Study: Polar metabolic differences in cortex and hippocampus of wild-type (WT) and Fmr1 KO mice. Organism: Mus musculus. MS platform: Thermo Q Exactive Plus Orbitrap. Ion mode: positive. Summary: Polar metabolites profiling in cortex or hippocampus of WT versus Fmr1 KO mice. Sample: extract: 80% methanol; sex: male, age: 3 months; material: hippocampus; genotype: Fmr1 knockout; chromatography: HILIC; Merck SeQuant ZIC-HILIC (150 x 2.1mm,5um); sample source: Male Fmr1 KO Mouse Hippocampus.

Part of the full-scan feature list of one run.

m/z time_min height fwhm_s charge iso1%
765.378 11.62 7.9e5 15 - -
133.097 11.65 6.6e5 22 - -
341.003 11.67 1.4e6 20 - -
116.071 11.67 7.6e5 26 - -
161.128 11.82 3.8e6 9 - -
144.102 11.89 2.0e6 22 1 8
161.128 11.91 4.6e6 15 1 8
933.830 12.08 6.8e5 34 - -
147.113 12.50 1.0e7 7 - -
118.086 12.50 5.5e6 41 - -
246.181 12.59 6.3e6 22 1 11
322.077 12.64 1.7e6 17 1 13
169.095 12.64 8.1e5 23 - -
344.058 12.64 7.5e5 19 1 12
147.113 12.67 1.7e7 17 1 7
130.086 12.67 1.1e7 22 1 7
84.081 12.67 5.5e6 22 1 6
129.102 12.71 6.5e5 25 - -
123.055 12.74 2.3e6 188 - -
175.119 12.86 2.6e6 6 - -
74.097 12.96 4.5e6 171 - -
118.086 13.01 6.7e6 33 - -
175.119 13.05 2.8e7 9 - -
137.071 13.05 3.2e6 23 1 8
113.108 13.10 2.3e6 95 - -
175.119 13.25 4.5e7 20 1 6
158.092 13.30 7.0e5 31 - -
176.116 13.30 6.8e5 28 - -
118.086 13.42 6.7e6 44 - -
113.108 13.51 2.3e6 34 - -
189.135 13.76 8.9e5 22 1 8
118.086 14.42 6.3e6 63 - -
113.108 14.42 2.2e6 35 - -
88.076 14.44 3.7e6 179 - -
171.149 14.56 3.8e6 248 - -
104.107 14.78 6.6e5 6 - -
74.097 14.85 3.9e6 9 - -
88.076 14.85 3.6e6 16 - -
171.149 14.90 4.0e6 37 - -
88.076 14.90 3.8e6 12 - -
119.086 14.90 8.4e5 206 - -
123.055 15.07 2.3e6 29 - -
74.097 15.15 4.5e6 25 - -
119.086 15.32 8.8e5 18 - -
88.076 15.37 4.1e6 28 - -
171.149 15.44 4.0e6 22 - -
119.086 15.54 8.4e5 26 - -
74.097 15.56 4.4e6 18 - -
132.077 15.56 2.0e6 6 - -
88.076 15.59 4.2e6 18 - -
123.055 15.61 2.4e6 29 - -
157.079 15.66 1.7e6 18 - -
118.086 15.71 7.0e6 95 - -
113.108 15.71 2.3e6 57 - -
171.149 15.73 4.0e6 20 - -
74.097 15.76 4.8e6 29 - -
171.149 16.07 4.0e6 7 - -
119.086 16.10 8.8e5 15 - -
132.077 16.22 7.2e5 12 - -
123.055 16.29 2.4e6 10 - -
113.108 16.41 2.5e6 38 - -
